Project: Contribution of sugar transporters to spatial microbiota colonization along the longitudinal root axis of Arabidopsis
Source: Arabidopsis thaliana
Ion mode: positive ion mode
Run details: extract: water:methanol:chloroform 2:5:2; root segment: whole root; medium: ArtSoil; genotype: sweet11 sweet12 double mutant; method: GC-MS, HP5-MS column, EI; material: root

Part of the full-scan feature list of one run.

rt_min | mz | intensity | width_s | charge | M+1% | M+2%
14.39 | 369.1 | 3.7e3 | 2 | 1 | 33 | 24
14.39 | 296.1 | 2.4e3 | 2 | - | - | -
14.39 | 208.0 | 2.0e3 | 2 | - | - | -
14.39 | 297.1 | 1.6e3 | 1 | - | - | -
14.39 | 340.9 | 1.5e3 | 2 | - | - | -
14.39 | 219.0 | 2.1e3 | 2 | - | - | -
14.39 | 159.0 | 1.5e3 | 2 | - | - | -
14.40 | 335.1 | 2.4e3 | 2 | - | - | -
14.43 | 327.0 | 3.1e3 | 2 | 1 | 33 | 28
14.43 | 405.0 | 2.6e3 | 2 | 1 | 41 | 21
14.44 | 155.9 | 1.9e3 | 2 | - | - | -
14.44 | 228.1 | 1.7e3 | 2 | - | - | -
14.47 | 110.0 | 3.2e3 | 2 | - | - | -
14.48 | 331.1 | 2.3e3 | 2 | 1 | 35 | -
14.48 | 361.1 | 2.1e3 | 2 | - | - | -
14.53 | 113.0 | 1.6e3 | 2 | - | - | -
14.53 | 202.1 | 6.1e3 | 2 | - | - | -
14.53 | 262.1 | 4.2e3 | 2 | - | - | -
14.53 | 145.0 | 2.9e3 | 2 | - | - | -
14.53 | 332.1 | 2.6e3 | 2 | - | - | -
14.53 | 215.0 | 1.8e3 | 2 | - | - | -
14.53 | 129.0 | 1.1e4 | 2 | - | - | -
14.53 | 172.1 | 1.1e4 | 2 | - | - | -
14.53 | 173.1 | 1.1e4 | 2 | - | - | -
14.53 | 89.0 | 9.6e3 | 2 | - | - | -
14.53 | 201.1 | 8.2e3 | 2 | - | - | -
14.53 | 231.1 | 7.5e3 | 2 | - | - | -
14.53 | 190.1 | 6.5e3 | 2 | - | - | -
14.53 | 221.1 | 5.6e3 | 2 | 1 | 20 | -
14.53 | 175.0 | 4.7e3 | 2 | 1 | 20 | -
14.53 | 163.0 | 4.4e3 | 2 | - | - | -
14.53 | 72.1 | 4.2e3 | 3 | - | - | -
14.53 | 334.1 | 4.1e3 | 2 | - | - | -
14.53 | 203.1 | 3.8e3 | 2 | - | - | -
14.53 | 114.0 | 3.8e3 | 2 | - | - | -
14.53 | 305.1 | 3.2e3 | 2 | - | - | -
14.53 | 177.0 | 3.1e3 | 2 | - | - | -
14.53 | 143.0 | 3.1e3 | 2 | - | - | -
14.53 | 174.0 | 3.1e3 | 2 | - | - | -
14.53 | 288.1 | 3.0e3 | 2 | - | - | -
14.53 | 333.1 | 2.9e3 | 2 | - | - | -
14.53 | 142.0 | 2.6e3 | 3 | - | - | -
14.53 | 319.1 | 2.6e3 | 2 | 1 | 33 | 21
14.53 | 115.0 | 2.6e3 | 3 | - | - | -
14.53 | 276.1 | 2.6e3 | 2 | - | - | -
14.53 | 318.1 | 2.5e3 | 2 | - | - | -
14.53 | 214.1 | 2.4e3 | 2 | - | - | -
14.53 | 232.0 | 2.3e3 | 2 | - | - | -
14.53 | 246.0 | 2.2e3 | 2 | - | - | -
14.53 | 87.0 | 1.7e3 | 2 | - | - | -
14.53 | 303.1 | 1.6e3 | 2 | - | - | -
14.53 | 156.0 | 1.6e3 | 2 | - | - | -
14.53 | 229.0 | 1.6e3 | 2 | - | - | -
14.54 | 335.1 | 1.0e4 | 2 | 1 | 34 | 18
14.54 | 263.1 | 9.2e3 | 2 | 1 | 23 | 15
14.54 | 291.1 | 6.7e3 | 2 | - | - | -
14.54 | 84.0 | 4.1e3 | 2 | - | - | -
14.54 | 244.1 | 4.1e3 | 2 | - | - | -
14.54 | 256.1 | 3.9e3 | 2 | - | - | -
14.54 | 230.1 | 3.4e3 | 2 | - | - | -
14.54 | 135.0 | 2.9e3 | 3 | - | - | -
14.54 | 302.1 | 2.6e3 | 2 | - | - | -
14.54 | 350.1 | 2.6e3 | 1 | 1 | 34 | 16
14.54 | 330.1 | 2.4e3 | 2 | - | - | -
14.54 | 235.1 | 2.3e3 | 2 | 1 | 25 | 25
14.54 | 186.0 | 1.7e3 | 2 | - | - | -
14.54 | 293.1 | 1.7e3 | 2 | - | - | -
14.54 | 90.0 | 1.6e3 | 2 | - | - | -
14.54 | 554.3 | 1.5e3 | 2 | 1 | 43 | 26
14.58 | 292.1 | 9.0e3 | 2 | 1 | 31 | 17
14.59 | 275.1 | 1.1e4 | 2 | - | - | -
14.59 | 247.1 | 7.7e3 | 2 | 1 | 28 | 12
14.59 | 361.1 | 2.1e3 | 2 | 1 | 33 | 27
14.59 | 345.1 | 1.7e3 | 3 | - | - | -
14.59 | 233.0 | 1.6e3 | 3 | - | - | -
14.59 | 305.1 | 8.1e3 | 2 | 1 | 35 | -
14.59 | 220.1 | 4.7e3 | 3 | - | - | -
14.59 | 301.1 | 1.7e3 | 2 | - | - | -
14.59 | 348.1 | 1.6e3 | 2 | 1 | 38 | -
14.59 | 375.1 | 1.5e3 | 2 | - | - | -
14.59 | 157.0 | 8.5e3 | 2 | - | - | -
14.59 | 159.0 | 5.0e3 | 2 | - | - | -
14.59 | 229.0 | 4.0e3 | 2 | - | - | -
14.59 | 257.1 | 3.0e3 | 2 | - | - | -
14.59 | 315.1 | 2.3e3 | 2 | - | - | -
14.59 | 271.0 | 2.1e3 | 2 | - | - | -
14.59 | 435.1 | 2.1e3 | 2 | 1 | 38 | -
14.59 | 155.0 | 2.1e3 | 2 | - | - | -
14.59 | 169.0 | 1.5e3 | 2 | - | - | -
14.59 | 197.0 | 1.5e3 | 2 | - | - | -
14.60 | 204.1 | 1.2e4 | 3 | - | - | -
14.60 | 130.0 | 1.2e4 | 2 | - | - | -
14.60 | 330.1 | 1.2e4 | 2 | - | - | -
14.60 | 190.1 | 1.1e4 | 2 | - | - | -
14.60 | 245.1 | 1.1e4 | 2 | - | - | -
14.60 | 244.1 | 1.1e4 | 2 | - | - | -
14.60 | 258.1 | 9.0e3 | 2 | - | - | -
14.60 | 174.1 | 8.8e3 | 2 | - | - | -
14.60 | 317.1 | 7.7e3 | 2 | - | - | -
14.60 | 101.0 | 7.4e3 | 2 | - | - | -
